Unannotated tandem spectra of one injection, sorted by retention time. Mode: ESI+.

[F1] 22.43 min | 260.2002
242.2756:100 243.2023:94 175.2185:62 189.1856:41 163.1967:27 176.2237:24 214.2328:21 216.2097:20 184.2254:15 135.1439:15 202.2208:11 185.1662:11 231.1643:10 147.8427:10

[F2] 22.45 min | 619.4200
611.1256:100 507.5998:17 581.6047:10 310.0680:9 601.6986:8 506.5877:7 395.4687:5 602.6616:4 583.6404:3 470.1103:3 448.0256:2 425.9971:2 567.1593:2 561.7038:2

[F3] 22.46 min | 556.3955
104.1068:100 556.3967:52 184.0728:19 124.9996:1

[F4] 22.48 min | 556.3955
538.6256:100 539.5815:93 513.5936:42 497.5792:36 511.5343:32 537.6638:31 470.5482:26 500.6038:23 371.4351:22 510.5995:20 496.6025:17 475.5073:16 443.5226:15 479.5669:14

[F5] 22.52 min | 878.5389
861.7977:100 860.9962:55 766.0021:21 766.8687:18 791.7781:16 815.6885:13 818.9253:12 817.7847:12 820.8605:12 793.3118:10 646.7272:9 859.8704:8 834.8245:8 843.8484:8

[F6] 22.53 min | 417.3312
399.4846:100 361.3900:45 355.1976:23 400.4710:13 177.0859:11 295.3214:11 353.8603:10 375.4500:9 359.4117:9 319.3973:5 305.3134:4 291.3166:4 273.3433:4 333.3960:4

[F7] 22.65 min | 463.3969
463.4000:100 351.2733:40 309.2753:16 197.1504:6 140.1066:2 405.3329:2 391.3534:2 279.2286:1 420.2524:1 98.0962:1 448.3753:1 349.3075:1 419.2435:1 149.0592:1

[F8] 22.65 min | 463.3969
351.4231:100 352.1050:12 446.3258:9 419.5024:5 407.4944:4 197.2299:4 444.5146:4 448.6566:3 417.6740:2 401.4876:2 310.1837:1

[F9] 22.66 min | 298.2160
109.1148:100 200.2347:98 123.1483:85 239.1838:61 138.1794:41 268.2736:40 210.1056:29 205.2112:28 110.1154:28

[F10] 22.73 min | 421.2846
421.2841:100 258.1843:73 266.2834:40 220.1689:39 202.1219:16 267.2868:16 404.2570:9 200.1062:6 164.1065:6 201.1141:4 155.0098:4 376.2584:2 140.1431:1 123.1165:1

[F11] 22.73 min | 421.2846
258.2935:100 220.2680:56 403.4859:19 404.4022:16 202.2256:9 155.0821:7 164.1514:6 365.3562:5 376.4041:5 200.1789:4 201.1767:3 299.2677:3 375.2077:2 257.2805:1

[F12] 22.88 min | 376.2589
293.3232:100 302.3194:81 359.4002:72 319.3350:42 334.8233:25 332.3841:18 220.2115:16 331.3999:15 135.1736:12 360.2890:11 253.3196:10 165.0502:10 284.6913:9 194.2271:8

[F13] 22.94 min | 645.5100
645.5121:100 533.3867:11 555.4603:11 532.3831:6 490.3832:6 475.3983:3 491.3884:2 489.3770:2 154.1222:2 542.4512:1 378.2552:1 628.5120:1 443.3347:1 377.2516:1

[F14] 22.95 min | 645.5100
628.7585:100 532.6011:93 533.5758:76 555.7064:41 490.5962:27 489.5856:16 627.7902:8 491.6571:6 377.4269:6 629.6704:4 534.2042:3 515.6714:2 516.6885:2 154.1861:1

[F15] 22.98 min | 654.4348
341.3082:100 609.4955:61 553.5311:46 636.6548:25 285.2347:24 596.6263:13 541.6709:12 635.7502:10 595.6792:9 594.6398:9 593.8463:8 637.6408:8 309.3558:7 598.6009:6

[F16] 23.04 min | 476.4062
459.4932:100 467.9439:53 403.4031:44 363.4363:36 420.3925:22 431.4643:5 419.3877:4 402.3866:3 404.4861:2 308.2539:1 421.3347:1 377.4559:1 249.8102:1 416.4492:1

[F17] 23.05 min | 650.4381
184.1427:100 633.7170:13 538.6404:8 632.7311:6 149.1524:5 537.6293:4 307.3546:3 426.4876:3 592.6841:2 631.7277:2 587.6331:2 509.6673:2 589.4812:2 590.7225:1

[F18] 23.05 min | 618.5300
618.5291:100 506.4039:38 394.2785:19 464.4060:3 240.1562:1 352.2798:1 532.4420:1

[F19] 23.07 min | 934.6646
917.9250:100 916.9442:11 415.4835:8 635.6531:4 918.6082:4 873.9517:3 829.9319:2 397.4387:1 485.4908:1 309.3258:1 821.8892:1 441.4200:1

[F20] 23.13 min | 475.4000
475.3981:100 363.2730:17 419.1968:12 363.1354:11 345.1240:10 401.1863:9 321.2752:6 307.0724:4 460.3743:3 289.0617:3 209.1499:2 403.3529:1 292.2009:1 283.2631:1

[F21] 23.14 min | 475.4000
419.3830:100 457.5618:14 364.3998:7 401.3926:3 417.4259:3 456.5469:2 420.6659:2 458.5418:1

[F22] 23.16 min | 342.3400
286.3424:100 240.0662:50 241.2741:35 285.3563:35 326.3392:27 310.3236:25 312.7092:22 340.7673:19 136.1555:19

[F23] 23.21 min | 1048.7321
1032.0209:100 1031.1027:10 441.4571:9 353.4230:8 723.7122:4 485.4830:4 310.3367:3 397.4658:3 573.5527:3 988.0247:2 529.5399:2 943.9728:2 661.6147:2 1033.0160:2

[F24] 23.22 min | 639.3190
611.5156:100 583.4151:27 369.3118:11 621.5414:6 612.2938:5 433.2762:4 584.0558:2 527.4051:2 555.4379:1 620.7267:1

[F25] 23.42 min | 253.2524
153.1971:100 151.1811:92 154.1712:81 195.1440:67 123.1435:53 140.1466:50 183.1797:48 211.1660:38 179.2269:27 152.2005:11 167.1908:7 147.1221:7 175.2169:6

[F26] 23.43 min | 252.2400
138.1667:100 153.1965:95 180.9300:43 113.1453:16 153.9233:8 140.8509:4 156.0291:2

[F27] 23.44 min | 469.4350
451.5303:100 452.5485:31 413.4202:18 433.6667:10 409.4632:10 406.7465:8 412.7479:7 432.8841:7 395.4880:5 410.6570:4 460.4135:4 398.8006:4 312.6900:3 461.1679:3

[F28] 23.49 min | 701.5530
643.7056:100 641.7603:47 683.8881:45 589.6846:42 665.7798:31 683.2514:29 640.8140:21 684.7140:21 588.6539:15 645.6258:14 642.7385:13 638.6727:12 477.4881:12 562.7306:12

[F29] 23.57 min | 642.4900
489.5723:100 612.7192:62 556.6765:28 624.7203:27 530.5906:16 586.6555:15 526.6697:13 569.6912:9 490.5848:8 555.5870:8 557.6584:5 627.6830:4 625.6567:3 154.1693:3

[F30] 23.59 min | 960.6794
943.9391:100 943.2063:17 353.3964:8 441.4291:7 944.6565:4 899.8462:3 635.6056:3 310.3356:3 485.5042:3 397.3835:3 942.2742:2 573.5399:2 529.5281:2 855.8583:2

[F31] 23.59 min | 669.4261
171.1375:100 199.1685:95 369.1814:38 331.1300:26 200.1723:22 172.1408:19 181.0253:17 433.1524:15 583.2535:12 377.0901:10 387.1926:10 376.2584:9 313.1180:6 102.0911:6

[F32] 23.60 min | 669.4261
639.5146:100 613.4348:99 199.2238:52 651.6500:47 475.5432:43 611.6477:35 171.1981:34 610.6317:17 652.6887:16 557.6555:15 609.6432:15 583.3672:15 571.7237:15 200.2358:12

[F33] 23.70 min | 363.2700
307.3444:100 317.3810:30 247.2670:24 241.3058:19 223.2507:15 237.2994:15 222.2691:14 177.1569:13 197.2332:10 306.3377:9 201.2307:9

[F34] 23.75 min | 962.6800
309.2776:100 310.2809:83 311.2847:26 133.0856:20 177.1109:4 381.7703:3 590.7097:3 283.2632:3 231.9024:3 354.7715:3 184.9226:3 153.9011:2 90.0628:2 178.8053:2

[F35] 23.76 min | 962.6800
945.0293:100 945.9518:63 944.3483:16 442.5251:4 441.4881:3 946.5702:3 486.5746:3 636.6088:2 900.9277:2 336.4175:2 485.5461:2 856.8962:2 397.4357:2 901.8636:2

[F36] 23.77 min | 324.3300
279.2973:100 86.0036:83 142.1895:39 137.9619:19 216.9948:19 108.9239:16 234.2888:15 292.1969:14 179.0821:14

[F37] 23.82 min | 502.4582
391.1973:100 364.1894:57 484.5792:20 277.3461:19 485.5626:14 457.5437:7 329.1753:7 252.2361:4

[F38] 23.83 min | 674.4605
601.4319:100 545.3978:56 657.6535:56 656.8247:25 639.6585:25 616.7282:13 665.7556:11 583.6015:11 561.6609:11 562.6465:9 600.0982:8 602.2609:7 615.7498:6 655.8005:6

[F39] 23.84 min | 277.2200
151.1545:100 221.2815:82 165.1136:81 175.2224:77 203.1789:65 260.2536:48 97.1245:15 241.2550:15 215.2642:11 203.8266:11 151.9281:10 127.8731:9 166.0459:9 209.2011:8

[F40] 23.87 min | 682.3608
581.2408:100 637.3033:55 525.1793:14 393.0847:4

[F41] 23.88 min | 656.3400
377.2611:100 376.2580:76 611.4216:66 292.2019:25 543.4438:23 544.4485:20 469.0889:18 527.3622:16 293.2046:15 502.4199:12 337.0181:10 316.2415:8 301.7794:7 236.8629:7

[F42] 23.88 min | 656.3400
639.5621:100 611.6568:20 610.6700:15 638.9404:10 543.6171:6 640.5447:4 544.6628:3 503.7342:1 486.5888:1 598.7452:1 599.6594:1

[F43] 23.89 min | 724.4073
706.7709:100 705.7665:47 637.6647:45 707.7017:38 626.7960:22 666.7589:21 625.8218:20 675.7854:20 611.6803:18 689.1959:18 692.7253:17 667.8838:16 612.5261:15 663.7487:14

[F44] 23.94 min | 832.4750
196.2533:100 815.0667:99 720.7970:80 195.1190:57 719.9445:50 815.8739:33 355.3224:31 745.7170:30 647.8498:26 659.5734:24 796.8521:21 794.8975:19 503.3067:18 622.1099:17

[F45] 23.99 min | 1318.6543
1301.4187:100 1006.9812:78 714.3464:40 1264.2532:38 1310.9634:32 1275.9191:31 905.2362:29 1023.1088:29 1234.5502:27 551.4589:26 633.4740:24 511.6653:23 1188.9453:21 1033.1886:21

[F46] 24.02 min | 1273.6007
637.5346:100 581.4578:39 525.4871:16 638.4755:3 469.3088:2 393.3160:2 636.3931:1 1257.4984:1

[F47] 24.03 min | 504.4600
392.4650:100 365.4305:44 140.1750:30 141.1543:17 252.3103:9 366.0662:3 486.6794:3 393.3727:2 448.5099:1 485.9527:1 253.1655:1

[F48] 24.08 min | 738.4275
639.5848:100 637.4843:66 283.3414:62 720.6506:51 693.7092:43 284.2764:37 638.5579:36 721.7144:20 719.7766:18 704.7961:16 678.7882:15 706.8457:12 705.9370:9 689.8607:9

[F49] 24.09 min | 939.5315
922.0383:100 828.0416:95 920.9817:94 826.9641:80 621.0218:77 660.5421:73 907.1984:69 907.9775:62 303.3397:57 879.9292:52 637.6887:40 904.9164:39 797.2997:36 876.9612:36

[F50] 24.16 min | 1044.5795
1027.8723:100 1009.8141:18 1026.3411:7 877.7528:5 609.5341:4 726.0858:4 660.6218:4 723.6979:3 931.9639:3 1001.3722:3 759.8345:3 638.4741:3 1024.1527:3 971.5647:3

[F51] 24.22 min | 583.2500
526.1826:100 583.2480:56 527.1852:26 394.0886:25 393.0853:20 525.1793:14 337.0228:13 470.1201:12 338.0262:9 395.0904:5 469.1159:4 239.0463:3 471.1227:3 147.1164:3

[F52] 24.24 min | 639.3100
583.2473:100 527.1846:30 582.2445:22 639.3096:15 526.1813:15 394.0885:8 395.0903:6 393.0852:4 337.0236:3 525.1707:3 471.1192:3 338.0258:3 339.0273:2 581.2500:1

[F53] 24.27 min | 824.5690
807.8356:100 807.2087:11 808.5798:3 310.3585:2 569.6191:1 719.7061:1

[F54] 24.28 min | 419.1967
363.3154:100 401.4115:95 345.2879:22 363.9574:7 400.7207:7 362.6695:6 307.2126:3 346.1612:2 265.3144:1 275.2944:1

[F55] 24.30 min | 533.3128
420.3035:100 377.3014:33 419.2979:20 378.3060:20 421.3062:17 525.1629:16 140.1430:11 265.1747:9 413.0317:7 247.1082:6 269.1601:6 200.1279:6 218.7971:5 153.9412:5

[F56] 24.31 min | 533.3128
420.4706:100 515.6562:35 421.4742:29 419.4706:24 392.4630:10 514.8752:6 475.5695:5 460.6599:5 487.7339:4 516.4523:3 476.6930:3 497.6915:3 489.7022:3 517.6093:2

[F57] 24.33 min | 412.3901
394.4541:100 376.4351:84 395.4235:38 393.4378:35 355.3580:27 356.3438:17 354.4320:17 227.1847:15 339.3283:15 221.0999:12 377.3641:12 380.4107:9 352.4139:8 384.4722:5

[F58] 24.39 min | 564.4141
480.5490:100 508.5591:43 481.3068:8 546.6512:6 509.2627:3 424.4950:2 292.3525:1 547.5925:1 545.6943:1

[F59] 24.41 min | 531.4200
419.4166:100 377.4423:12 420.0539:8 513.5768:7 516.5884:4 265.3019:2 459.5323:2 475.5186:1 473.5721:1

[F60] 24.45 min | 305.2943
287.3280:100 249.2664:16 149.1435:10 109.1470:8 151.1533:7 233.2296:7 288.3180:6 177.1750:5 135.1555:5 277.1736:3 207.2260:3 260.2160:3 153.1922:3 201.2433:2

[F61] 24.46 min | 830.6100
310.2813:100 309.2782:99 311.2843:49 133.0856:21 134.0889:6 177.1116:4 90.0629:4 283.2623:2 354.3082:2 292.2701:1 117.0905:1 355.3126:1 95.0854:1 353.3050:1

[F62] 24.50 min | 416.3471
398.4564:100 399.4337:47 397.4306:36 360.4348:14 371.3989:10 359.3754:8 388.4637:6 353.4197:6 372.4435:5 384.4741:4 149.0275:4 314.3896:3 205.0750:3 352.7371:3

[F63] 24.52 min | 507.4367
283.3098:100 489.5943:19 447.5177:16 284.0875:12 448.4860:6 490.5218:6 449.4939:3 472.5693:3 396.9798:3 488.7660:2 451.4502:2 241.2924:2 433.5319:2 405.4860:1

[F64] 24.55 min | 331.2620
313.3271:100 314.3817:47 191.1475:35 285.3248:18 275.1659:12 149.1551:9 257.2621:7 229.2282:6 219.2327:5 247.2109:5 233.2343:5 135.1243:5 163.1765:5 215.2652:4

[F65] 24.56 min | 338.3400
321.3964:100 254.3095:79 320.3894:76 268.3142:74 240.2928:66 282.3455:63 226.2669:53 212.2253:46 184.2229:22 156.1677:8 283.3360:8 226.8978:6 255.0467:6 72.0777:5

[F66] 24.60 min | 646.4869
534.5607:100 631.6769:18 599.6917:18 422.4545:12 541.6428:8 492.5775:6 535.2094:6 533.7738:5 574.6529:3 518.5623:2 487.5226:2 517.6171:2 429.4910:2 628.6781:2

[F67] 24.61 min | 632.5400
408.2945:100 254.1720:32 520.4196:22 632.5459:12 366.2967:4 478.4223:3 98.0964:3 140.1067:2 155.1302:1 334.2345:1

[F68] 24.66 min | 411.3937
355.3428:100 365.4113:20 221.2384:19 369.3422:18 375.4391:13 299.2498:13 285.1193:12 217.1523:12 253.3110:12 163.1709:9 356.3107:8 367.8793:5 109.1294:5 395.9220:5

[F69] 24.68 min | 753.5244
735.7036:100 450.4138:92 551.5530:45 652.6531:44 651.6453:27 467.4401:15 277.2501:14 366.3666:13 568.5306:11 449.4512:11 376.3967:10 550.6298:8 426.5080:5 533.4886:4

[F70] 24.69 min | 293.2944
223.2785:100 109.1481:87 111.1162:68 124.0540:60 193.2148:60 257.3152:56 207.1612:51 233.1551:47 234.2823:39 217.0800:30 140.1694:28 169.2021:27 129.1557:25 69.0961:24

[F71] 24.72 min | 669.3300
613.2676:100 669.3301:85 369.1816:60 557.2050:33 313.1192:13 283.1086:5 181.0255:5 245.0928:3 339.1709:2 383.1964:2 353.1871:1 501.1413:1

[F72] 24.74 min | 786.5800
184.0728:100 310.2812:86 309.2780:75 311.2842:41 133.0855:18 283.2624:13 177.1116:3 134.0887:3 550.3791:2 90.0627:2 476.5070:2 458.4143:2 161.9297:2 403.8661:2

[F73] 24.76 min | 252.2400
153.1945:100 155.1803:24 153.8408:20 139.1667:3 194.2472:3 149.1819:2 155.8643:2 230.9326:1

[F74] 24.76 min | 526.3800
184.0727:100 104.1067:51 185.0763:37 526.3734:27 186.0770:27 105.1100:16 508.3636:10 470.1198:4 268.3000:4 387.3225:3 258.1101:2 106.1100:2 343.3107:1 267.2661:1

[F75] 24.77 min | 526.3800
508.5773:100 507.5922:27 509.5706:21 184.1278:14 185.1679:8 506.5988:5 470.3655:4 481.5419:3 186.1804:3 387.4515:2 225.2746:2 466.5710:2 469.4361:1 327.3830:1

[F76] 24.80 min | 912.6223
227.2823:100 895.8687:49 895.2285:14 487.4856:5 800.8228:5 531.5306:3 359.3500:3 475.4249:3 431.4904:3 303.3682:3 799.8885:2 725.6930:2 271.2847:2 669.7482:2

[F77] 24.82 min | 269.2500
123.1453:100 137.1524:90 234.1804:62 127.1680:61 121.1216:58 209.1683:52 84.9647:42 139.0782:28 153.1653:27 210.1388:26 155.1475:23 140.9271:21 172.0795:21 155.9770:15

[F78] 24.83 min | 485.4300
467.5126:100 429.4117:33 468.5294:28 439.5168:24 363.3112:22 427.4942:20 440.5114:15 341.3299:11 422.4977:11 453.4831:9 450.4859:7 411.4819:7 449.6630:6 441.3600:6

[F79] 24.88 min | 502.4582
390.4688:100 484.5585:9 485.5030:7 140.1870:7 391.2271:6 251.2686:4 457.4696:3 446.4389:2 483.5586:2 439.4604:2 277.3181:2

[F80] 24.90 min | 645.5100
645.5161:100 517.3959:61 431.3352:24 559.4556:6 461.3332:4 487.3974:3 129.1272:1 491.3959:1 364.2798:1 111.1166:1 363.2722:1 388.2751:1

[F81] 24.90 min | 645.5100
517.6113:100 431.4986:24 559.7003:19 487.5702:10 518.2770:5 533.6592:3 615.8665:2 516.6801:2 490.7273:2 627.7056:2 589.6017:2 558.8563:1 432.3237:1 518.8835:1

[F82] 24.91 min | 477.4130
365.4327:100 459.5563:38 366.1066:9 458.5152:6 460.4708:6 417.4909:6 421.4305:5 445.5426:2 324.2090:2 432.6572:2 355.4099:1 377.4526:1

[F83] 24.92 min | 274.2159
257.2087:100 217.9763:43 256.3158:34 239.2716:17 238.2890:16 255.2700:14 214.2037:14 149.1976:12 150.1399:11 203.1940:7 204.1663:6 201.0650:5 243.0732:5 177.2139:5

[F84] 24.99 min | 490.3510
473.4490:100 472.5649:40 347.3040:22 434.3566:12 471.5488:9 378.4141:9 445.5124:8 433.4873:5 417.3670:5 308.3069:4 474.0677:3 416.4665:3 377.3746:3 455.4592:3

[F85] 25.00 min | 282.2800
163.1637:100 246.7340:99 248.1102:63 266.2459:59 142.1632:56 167.0918:51 181.2078:40 114.1516:38 209.9722:34 263.7395:29 252.3066:28 213.1475:27

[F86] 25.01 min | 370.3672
352.3565:100 195.0355:10 324.3254:7 106.0862:6 310.3098:6 155.1430:4 99.0804:4 169.1334:4 127.1113:4 183.1740:3 328.3474:2 95.0851:2 109.1013:2 352.2485:2

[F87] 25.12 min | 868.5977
227.2773:100 851.7047:50 756.8091:18 309.3422:6 755.7991:6 487.4644:5 644.7233:4 431.3940:3 531.6010:3 199.2567:2 781.7930:2 475.5199:2 849.9681:2 683.8419:2

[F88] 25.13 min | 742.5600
310.2815:100 309.2783:87 311.2845:56 133.0857:11 283.2628:7 95.0853:3 90.0629:3 134.0890:3 184.0729:2 109.1009:2 117.0545:2 97.1012:1 177.1116:1 140.1430:1

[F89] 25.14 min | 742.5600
725.7949:100 724.8479:14 630.7558:2 726.8771:2 681.5898:1 443.5256:1

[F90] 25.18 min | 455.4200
140.1676:100 213.2208:69 399.4262:12 439.5230:8 213.9829:7 395.4520:5 419.4767:5 423.5161:5 420.4997:3 380.4647:2 195.1989:2 427.4641:2 329.3584:2 287.3376:1

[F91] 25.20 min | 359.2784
341.4100:100 158.1507:22 247.2536:22 303.2880:21 233.2684:20 135.0949:18 342.4227:14 159.1628:13 116.1529:11 98.0618:10 219.1866:10 275.3027:9 313.3566:9 205.2250:8

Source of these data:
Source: Homo sapiens
Acquired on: LTQ Orbitrap Velos
This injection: method: lipidomics LC-MS/MS positive mode, HSS T3 column, LTQ Orbitrap Velos; treatment: icMERS-CoV infection; time: 24 h; material: primary human airway epithelial cells
Dataset: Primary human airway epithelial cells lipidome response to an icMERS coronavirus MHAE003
